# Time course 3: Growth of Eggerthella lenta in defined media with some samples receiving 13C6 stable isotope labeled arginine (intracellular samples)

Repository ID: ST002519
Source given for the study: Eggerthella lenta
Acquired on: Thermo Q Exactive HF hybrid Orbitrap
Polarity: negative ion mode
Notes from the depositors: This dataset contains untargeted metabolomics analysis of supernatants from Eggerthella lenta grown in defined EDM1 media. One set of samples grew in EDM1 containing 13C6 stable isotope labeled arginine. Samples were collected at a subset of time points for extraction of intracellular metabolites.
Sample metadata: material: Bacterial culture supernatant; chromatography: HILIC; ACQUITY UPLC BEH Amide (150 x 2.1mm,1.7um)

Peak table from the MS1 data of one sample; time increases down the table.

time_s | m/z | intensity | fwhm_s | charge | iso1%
365 | 190.9184 | 9.9e3 | 10 | - | -
365 | 237.8714 | 9.1e3 | 36 | - | -
365 | 171.8712 | 7.4e3 | 13 | - | -
366 | 190.8587 | 5.0e4 | 72 | - | -
366 | 145.8623 | 2.7e4 | 63 | - | -
366 | 384.8464 | 2.3e4 | 95 | - | -
366 | 322.7755 | 1.2e4 | 13 | - | -
366 | 110.0248 | 8.7e3 | 27 | - | -
366 | 119.0249 | 7.9e3 | 9 | - | -
367 | 163.8396 | 4.3e4 | 15 | - | -
367 | 189.8481 | 1.3e4 | 5 | - | -
367 | 316.8333 | 1.0e4 | 11 | - | -
368 | 238.8585 | 1.9e4 | 37 | - | -
368 | 192.9330 | 1.1e4 | 18 | - | -
368 | 168.8364 | 9.0e3 | 11 | - | -
368 | 297.8694 | 8.9e3 | 8 | - | -
368 | 136.8941 | 8.1e3 | 10 | - | -
368 | 241.9099 | 7.1e3 | 10 | - | -
369 | 214.9372 | 1.5e4 | 15 | - | -
369 | 169.8341 | 1.3e4 | 24 | - | -
369 | 320.7785 | 1.1e4 | 49 | - | -
369 | 170.8333 | 1.0e4 | 19 | - | -
369 | 269.8452 | 7.7e3 | 9 | - | -
369 | 166.0221 | 7.3e3 | 12 | - | -
369 | 407.8270 | 7.1e3 | 11 | - | -
369 | 166.8332 | 5.6e4 | 33 | - | -
369 | 189.9053 | 2.4e4 | 17 | - | -
369 | 162.8768 | 2.2e4 | 15 | - | -
369 | 139.8728 | 1.9e4 | 40 | - | -
369 | 170.9969 | 1.5e4 | 5 | - | -
369 | 240.8556 | 1.4e4 | 90 | - | -
369 | 323.9008 | 1.2e4 | 35 | - | -
369 | 476.7379 | 1.0e4 | 38 | - | -
369 | 326.8622 | 9.3e3 | 24 | - | -
369 | 393.8499 | 8.7e3 | 12 | - | -
369 | 325.1848 | 8.3e3 | 14 | - | -
370 | 327.8593 | 2.5e4 | 38 | - | -
370 | 130.9574 | 1.0e4 | 14 | - | -
370 | 234.8724 | 8.8e3 | 14 | - | -
370 | 142.8966 | 8.2e3 | 8 | - | -
370 | 208.0439 | 8.1e3 | 5 | - | -
370 | 186.0772 | 7.9e3 | 7 | - | -
371 | 408.8235 | 5.6e4 | 66 | - | -
371 | 119.0170 | 1.9e4 | 41 | - | -
371 | 212.0219 | 1.4e4 | 7 | - | -
371 | 112.9649 | 1.4e4 | 5 | - | -
371 | 318.8716 | 9.9e3 | 17 | - | -
371 | 132.8411 | 8.8e3 | 5 | - | -
371 | 342.8775 | 8.7e3 | 20 | - | -
371 | 132.0302 | 7.8e3 | 10 | - | -
372 | 94.9807 | 4.5e4 | 62 | - | -
372 | 102.9569 | 4.2e4 | 29 | - | -
372 | 330.0549 | 3.3e4 | 4 | - | -
372 | 112.9875 | 2.1e4 | 13 | - | -
372 | 113.0077 | 2.1e4 | 53 | - | -
372 | 113.0244 | 1.0e4 | 10 | - | -
372 | 148.9428 | 7.6e3 | 9 | - | -
372 | 398.1238 | 7.3e3 | 12 | - | -
372 | 147.0047 | 6.3e4 | 3 | - | -
372 | 82.9720 | 5.8e4 | 3 | - | -
372 | 131.9915 | 5.7e4 | 4 | - | -
372 | 326.9036 | 4.7e4 | 51 | - | -
372 | 225.0196 | 4.6e4 | 4 | - | -
372 | 98.9069 | 4.3e4 | 18 | - | -
372 | 227.0166 | 4.2e4 | 4 | - | -
372 | 357.0739 | 3.9e4 | 4 | - | -
372 | 140.0233 | 3.8e4 | 3 | - | -
372 | 99.9622 | 3.6e4 | 4 | - | -
372 | 262.0673 | 3.4e4 | 2 | - | -
372 | 121.0366 | 3.2e4 | 4 | - | -
372 | 174.9562 | 2.5e4 | 102 | - | -
372 | 172.9580 | 2.5e4 | 8 | - | -
372 | 122.9755 | 2.3e4 | 37 | - | -
372 | 328.0972 | 2.2e4 | 3 | - | -
372 | 301.0784 | 2.0e4 | 4 | - | -
372 | 161.8847 | 1.8e4 | 4 | - | -
372 | 404.8465 | 1.8e4 | 14 | - | -
372 | 256.0327 | 1.7e4 | 4 | - | -
372 | 218.9635 | 1.5e4 | 5 | - | -
372 | 229.0136 | 1.3e4 | 4 | - | -
372 | 278.0006 | 8.6e3 | 3 | - | -
372 | 257.9136 | 7.4e3 | 5 | - | -
373 | 84.0091 | 5.9e4 | 7 | - | -
373 | 332.0516 | 1.3e4 | 3 | - | -
373 | 112.9906 | 1.2e4 | 5 | - | -
373 | 157.8719 | 1.0e4 | 29 | - | -
373 | 127.0149 | 8.4e3 | 5 | - | -
375 | 307.8965 | 1.2e4 | 24 | - | -
375 | 61.9910 | 9.3e3 | 6 | - | -
375 | 235.9536 | 8.2e3 | 17 | - | -
375 | 190.8789 | 1.7e4 | 24 | - | -
375 | 388.7661 | 1.0e4 | 36 | - | -
375 | 185.0933 | 8.1e3 | 7 | - | -
376 | 90.9883 | 5.2e4 | 5 | - | -
376 | 61.9791 | 4.9e4 | 12 | - | -
376 | 117.0387 | 2.8e4 | 90 | - | -
376 | 212.0182 | 2.3e4 | 42 | - | -
376 | 191.9284 | 1.7e4 | 27 | - | -
376 | 146.9325 | 1.5e4 | 19 | - | -
376 | 66.0098 | 1.2e4 | 35 | - | -
